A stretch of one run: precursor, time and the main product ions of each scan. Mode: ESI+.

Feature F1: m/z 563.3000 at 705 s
+++, 50-100%:
563.3011
++, 10-50%:
447.2192
+, 0-10%:
548.2772	535.2792	534.2555	463.2928	450.1852	435.2589	434.2539	433.2340	433.2006	421.2127	420.2246	419.2182	417.2027	405.2062	102.9700	95.0867

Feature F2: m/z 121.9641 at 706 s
+++, 50-100%:
121.9626
++, 10-50%:
103.9501

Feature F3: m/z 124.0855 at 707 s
+++, 50-100%:
124.0848
+, 0-10%:
115.9591

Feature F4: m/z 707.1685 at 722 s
+++, 50-100%:
707.1707
++, 10-50%:
705.2570	297.0833	223.0626
+, 0-10%:
430.0823	373.0861	357.0762	355.0753	335.2131	329.0216	299.0666	288.0124	269.9700	227.0361	226.0331	184.8921	132.9891	91.0577

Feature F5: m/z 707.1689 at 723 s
+++, 50-100%:
707.1664
+, 0-10%:
705.5758	692.2292	429.0943	374.1071	373.0929	371.0899	357.0583	301.0178	300.0527	299.0599	282.0538	247.1782	227.0076	224.0644	223.0639	184.8917	91.0576

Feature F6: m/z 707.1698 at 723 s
+++, 50-100%:
707.1713
+, 0-10%:
705.4817	678.0098	538.9054	505.1176	447.3145	432.0969	431.0807	373.0915	372.0884	371.1054	357.0712	355.0653	341.0173	285.0044	227.0421	223.0640	169.0399

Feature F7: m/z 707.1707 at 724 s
+++, 50-100%:
707.1679
+, 0-10%:
705.4556	682.0557	663.9125	546.9503	539.9584	535.9651	374.1022	373.1113	357.0875	357.0548	356.0708	317.0811	244.8522	224.0606	209.0104	189.9595	93.0347

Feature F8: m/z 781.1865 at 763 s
+++, 50-100%:
781.1857
+, 0-10%:
778.2324	767.6093	528.8811	429.0912	374.1101	373.0973	372.0993	360.0294	356.0677	355.0711	342.9871	285.0097	282.0528	225.0535	223.0665	220.8662	167.0532

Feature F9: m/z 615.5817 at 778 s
+++, 50-100%:
615.5869
++, 10-50%:
573.0161
+, 0-10%:
614.0220	613.3436	575.3855	540.2412	508.8127	469.3312	451.2687	430.8698	402.1046	284.7906	271.1184	137.0545

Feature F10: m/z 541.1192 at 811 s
+++, 50-100%:
541.1215
+, 0-10%:
522.1502	506.0942	505.0922	416.0318	377.8495	343.9988	339.1062	337.9020	327.1976	311.1560	301.0487	282.2804	222.1399	203.0210	181.0437	149.0427	148.9887

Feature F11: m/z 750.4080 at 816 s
+++, 50-100%:
709.3829
++, 10-50%:
750.4058	712.3820	711.3856	710.3824	693.3541	487.1851	471.1548
+, 0-10%:
747.4980	711.4508	695.3334	615.3974	521.2247	519.3002	490.2056	334.0729	331.1544	84.0580

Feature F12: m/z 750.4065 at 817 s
+++, 50-100%:
709.3768
++, 10-50%:
712.3753	711.3818	710.3854	693.3423
+, 0-10%:
713.3782	695.3480	694.3540	487.1833	471.1475	387.2110	333.0636	317.0357	315.0550	271.0765	269.0912	219.0961	147.1151

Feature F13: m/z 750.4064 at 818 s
+++, 50-100%:
711.3786	709.3806
++, 10-50%:
712.3854	710.3845
+, 0-10%:
713.3862	696.3507	694.3539	693.3499	637.2795	489.1745	487.1877	473.1445	471.1525	387.2141	333.0744	331.1431	271.0725	219.0930

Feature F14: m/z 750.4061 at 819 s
+++, 50-100%:
709.3781
++, 10-50%:
712.3860	711.3798	710.3828
+, 0-10%:
713.3813	696.3529	695.3416	694.3524	693.3481	677.3253	487.1833	473.1519	471.1472	409.2304	387.2087	333.0657	331.1413	219.0933

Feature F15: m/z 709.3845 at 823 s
+++, 50-100%:
709.3790
+, 0-10%:
695.3737	694.3730	693.3572	487.1715	473.1493	471.1618	423.0777	393.0359	297.9967	271.0789	269.0967	253.0464	236.0652	219.0965	216.0001	195.1408	178.0212

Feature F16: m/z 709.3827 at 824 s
+++, 50-100%:
709.3823
++, 10-50%:
696.3445	693.3430	487.1973	387.2096	331.1441	219.0951	163.1155
+, 0-10%:
706.8018	706.1515	678.3002	623.9960	533.3649	489.1803	471.1432	216.0019	204.9231	123.0798

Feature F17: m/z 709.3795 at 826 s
+++, 50-100%:
709.3842
++, 10-50%:
693.3331	633.6638	613.4042	505.1852	491.2132	452.2888	448.1559	415.0884	388.2110	317.8883	315.0959	191.1449
+, 0-10%:
655.3239	373.1687	269.0946	216.1180	168.0354

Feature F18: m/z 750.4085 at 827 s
+++, 50-100%:
709.3816
++, 10-50%:
712.3791	711.3809	710.3852	693.3505
+, 0-10%:
713.3881	696.3553	695.3505	694.3543	653.3170	487.1833	471.1495	387.2084	333.0653	331.1443	299.0233	219.0930	147.1166

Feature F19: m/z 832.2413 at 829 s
+++, 50-100%:
832.2366	355.0703	299.0624	239.0944
++, 10-50%:
504.1138	503.0974	429.0855	415.0313	358.0667	357.0710	356.0670	300.0577	295.1022	281.0510	225.0424	221.0830	167.0538	149.0410

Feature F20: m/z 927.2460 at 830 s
+++, 50-100%:
927.2500	285.0169
++, 10-50%:
923.0129	445.1191	431.0849	429.0855	373.0947	372.1060	371.1028	357.0721	356.0708	337.0897	300.0592	299.0561	286.0106	283.0521	226.0455	149.0461

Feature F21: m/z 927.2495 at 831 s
+++, 50-100%:
927.2462	371.1010
++, 10-50%:
923.0171	447.1339	445.1199	430.0898	429.0859	373.1028	372.1017	360.0299	359.0340	357.0692	356.0679	299.0626	286.0066	285.0151	226.0419	225.0409

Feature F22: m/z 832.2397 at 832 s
+++, 50-100%:
355.0688	299.0641
++, 10-50%:
832.2358	577.1196	504.1004	415.0333	400.9907	361.0298	360.0232	359.0251	357.0665	356.0670	301.0622	285.0085	239.0966	225.0420	167.0538	149.0428

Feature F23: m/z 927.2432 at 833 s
+++, 50-100%:
927.2465	299.0614
++, 10-50%:
924.0013	922.9990	445.1199	429.0833	373.0976	372.0992	371.1019	359.0235	356.0726	300.0622	297.0853	285.0109	281.0452	267.9978	225.0403	224.0619

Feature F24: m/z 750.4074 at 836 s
+++, 50-100%:
711.3790	709.3763
++, 10-50%:
712.3815	710.3754	696.3546	693.3511	487.1773	451.1237	299.0313
+, 0-10%:
695.3571	676.7161	489.2007	471.7486	369.2082	254.0419	215.0115	181.9671	117.9599

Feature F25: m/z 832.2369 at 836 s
+++, 50-100%:
355.0693
++, 10-50%:
832.2401	579.1214	478.9565	301.0434	299.0548	285.0281	281.0518	241.0900	239.0932	227.0393	226.0502	225.0437	178.8970	167.0565	149.0421	148.0699	147.0651

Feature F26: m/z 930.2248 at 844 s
+++, 50-100%:
930.2290
++, 10-50%:
927.2462	299.0640
+, 0-10%:
928.2537	638.8865	448.1084	446.1289	430.0839	373.1024	369.1751	358.8076	299.0978	285.0311	285.0015	273.1415	267.1315	223.0767	190.9987

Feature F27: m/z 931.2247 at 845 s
+++, 50-100%:
931.2252	929.2240
++, 10-50%:
356.0641
+, 0-10%:
929.0540	843.0911	697.3095	594.7733	531.9794	464.9713	448.1200	417.9043	409.8817	305.1375	299.0609	287.0049	281.0392	184.8824	175.9814

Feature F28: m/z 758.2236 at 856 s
+++, 50-100%:
299.0586
++, 10-50%:
758.2184	504.1110	503.1160	429.0848	415.0326	359.0276	344.9742	300.0594	286.0054	285.0108	281.0492	239.0915	226.0435	225.0406	167.0556	149.0421	147.0640

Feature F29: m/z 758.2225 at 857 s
+++, 50-100%:
758.2221	503.1086	299.0611
++, 10-50%:
505.0984	504.1087	429.0879	415.0338	359.0296	355.0698	344.9796	301.0605	300.0624	281.0525	266.9935	239.0932	225.0405	167.0549	149.0441

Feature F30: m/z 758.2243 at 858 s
+++, 50-100%:
758.2213	503.1096	299.0626
++, 10-50%:
505.1056	504.1083	429.0900	359.0264	355.0684	344.9792	301.0622	300.0618	295.1006	285.0100	281.0491	239.0937	225.0404	167.0555	149.0451

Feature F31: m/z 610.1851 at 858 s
+++, 50-100%:
355.0710	285.0135
++, 10-50%:
610.1891	418.9887	373.0830	357.0695	356.0666	303.0231	300.0680	299.0612	286.9979	281.0506	268.9825	266.9969	240.1003	239.0933	225.0445	221.0840

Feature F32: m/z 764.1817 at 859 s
+++, 50-100%:
764.1754	761.2191	299.0617
++, 10-50%:
762.2220	760.2277	505.1097	432.0841	431.0857	429.0925	361.0277	359.0265	358.0654	357.0694	356.0681	355.0740	344.9785	301.0575	149.0468

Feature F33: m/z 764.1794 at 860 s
+++, 50-100%:
764.1745	761.2266	301.0615	299.0616	167.0567
++, 10-50%:
760.2327	506.1078	505.1019	431.0948	361.0332	359.0311	355.0688	302.0587	300.0700	267.0003	239.0949	225.0417	150.0475

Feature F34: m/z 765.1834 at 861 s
+++, 50-100%:
763.1797
++, 10-50%:
765.1833	762.2139	505.1002	433.0874	361.0318	346.9754	345.9645	301.0649	225.0466	169.0525	150.0449
+, 0-10%:
431.0892	357.0644	346.0079	302.0631	283.0487	151.0387

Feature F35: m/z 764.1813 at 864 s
+++, 50-100%:
764.1770	506.1083	505.1003	359.0297	346.9836	302.0666	301.0800	299.0634
++, 10-50%:
301.0493	300.0624	285.0289	239.0928	227.0395	226.0486	223.0836	222.0842	167.0517	149.0456

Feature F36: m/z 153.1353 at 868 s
+++, 50-100%:
153.1375
++, 10-50%:
110.0701
+, 0-10%:
124.0889

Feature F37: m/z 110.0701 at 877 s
+++, 50-100%:
110.0694
++, 10-50%:
97.0069
+, 0-10%:
100.9412	94.0492	92.0447	88.0112	87.9993	80.9333

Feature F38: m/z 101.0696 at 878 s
+++, 50-100%:
101.0698
++, 10-50%:
98.0056	89.0011
+, 0-10%:
83.0893

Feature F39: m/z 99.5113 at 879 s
+++, 50-100%:
97.0082	88.0028
++, 10-50%:
98.0066	89.0016
+, 0-10%:
92.9452	88.0257	78.9967

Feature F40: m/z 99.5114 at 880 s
+++, 50-100%:
97.0081
++, 10-50%:
98.0067	88.0032
+, 0-10%:
93.9574	90.0018	89.0032	78.9960	76.9277

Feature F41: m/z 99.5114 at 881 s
+++, 50-100%:
97.0086
++, 10-50%:
98.0065	89.0014	88.0041
+, 0-10%:
96.0070	88.0924	88.0552	87.0040	85.9433	81.9610	79.0035	74.9335

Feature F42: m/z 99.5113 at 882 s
+++, 50-100%:
97.0084	88.0026
++, 10-50%:
98.0057	96.0083	87.0031
+, 0-10%:
97.9862	97.1224	94.0343	93.9546	90.9468	89.0025	88.0721	88.0208	85.0175	83.9941	79.0195	76.9333	74.9331

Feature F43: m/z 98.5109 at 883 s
+++, 50-100%:
96.0077	87.0029
++, 10-50%:
97.0092	88.0025
+, 0-10%:
96.1241	96.1006	95.0109	92.9419	89.0034	88.9330	86.0049	83.9966	82.9946	77.9978

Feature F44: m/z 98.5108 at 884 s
+++, 50-100%:
96.0077	87.0025
++, 10-50%:
97.0101	88.0036
+, 0-10%:
90.9483	89.0040	87.1014	87.0577	86.9749	79.0046	77.9982

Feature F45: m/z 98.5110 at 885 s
+++, 50-100%:
96.0085	87.0033
++, 10-50%:
97.0092	77.9956
+, 0-10%:
95.0100	92.9464	90.9496	88.0053	86.0058	82.9948	79.0191	78.9986

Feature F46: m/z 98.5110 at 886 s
+++, 50-100%:
96.0088	87.0027
++, 10-50%:
97.0083	88.0025	77.9970
+, 0-10%:
95.0111	90.9529	88.0218	86.0078	74.9349

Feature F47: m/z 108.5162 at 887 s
+++, 50-100%:
96.0079	87.0040
++, 10-50%:
97.0279	86.0067
+, 0-10%:
106.0332	105.0132	99.9461	98.0121	96.9661	95.0125	82.9929	77.9960

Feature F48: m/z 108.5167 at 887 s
+++, 50-100%:
96.0075	87.0029
++, 10-50%:
105.0113	95.0102
+, 0-10%:
106.0328	99.9440	99.0097	97.0302	97.0111	90.8994	89.0819	89.0206	88.0224	88.0025	82.9949	82.0148	80.9393	77.9966

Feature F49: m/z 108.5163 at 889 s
+++, 50-100%:
96.0083	87.0034
++, 10-50%:
106.0298	97.0275	95.0099	86.0055
+, 0-10%:
105.0162	98.0099	97.9863	97.9512	96.1222	88.0235	85.0081	81.9978	79.0185	77.9990

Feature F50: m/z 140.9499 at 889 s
+++, 50-100%:
140.9522
++, 10-50%:
131.9752	131.9514	116.9855	114.9447	113.9608	113.0455	90.9483	84.9573
+, 0-10%:
135.9527	132.9460	130.9732	128.9513	112.9529	106.9437	99.9437	82.0244

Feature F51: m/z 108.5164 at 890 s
+++, 50-100%:
96.0079	87.0030
++, 10-50%:
106.0326	105.0137	99.0115	97.0286	86.0048
+, 0-10%:
99.9466	97.9947	97.9492	97.0113	95.0102	93.1141	88.0039	87.1227	77.9951	77.0005

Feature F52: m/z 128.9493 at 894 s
+++, 50-100%:
128.9471
++, 10-50%:
118.9420	106.9486	100.1363	90.9488
+, 0-10%:
125.9620	118.9639	112.0435	111.9689	107.9505	100.9373

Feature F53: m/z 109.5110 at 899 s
+++, 50-100%:
87.0038
++, 10-50%:
106.0166	99.9480	97.0094	96.0082	86.0052
+, 0-10%:
107.9511	105.0123	99.0112	98.9428	95.0109	91.9426	90.9507	89.0050	88.0031	87.0501	82.9952	77.9973

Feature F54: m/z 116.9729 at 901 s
+++, 50-100%:
97.0095	96.0087	87.0043
++, 10-50%:
113.9664	113.9472	112.9671	100.9488	98.9384	98.0080	94.0116	88.9358	88.0038	86.0069	82.9333	78.0001
+, 0-10%:
90.9467	81.9364	75.9337

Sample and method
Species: Citrus sinensis
Acquired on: maXis 4G
Extract: ethanol
Strain: Valencia orange
Material: leaf
Title: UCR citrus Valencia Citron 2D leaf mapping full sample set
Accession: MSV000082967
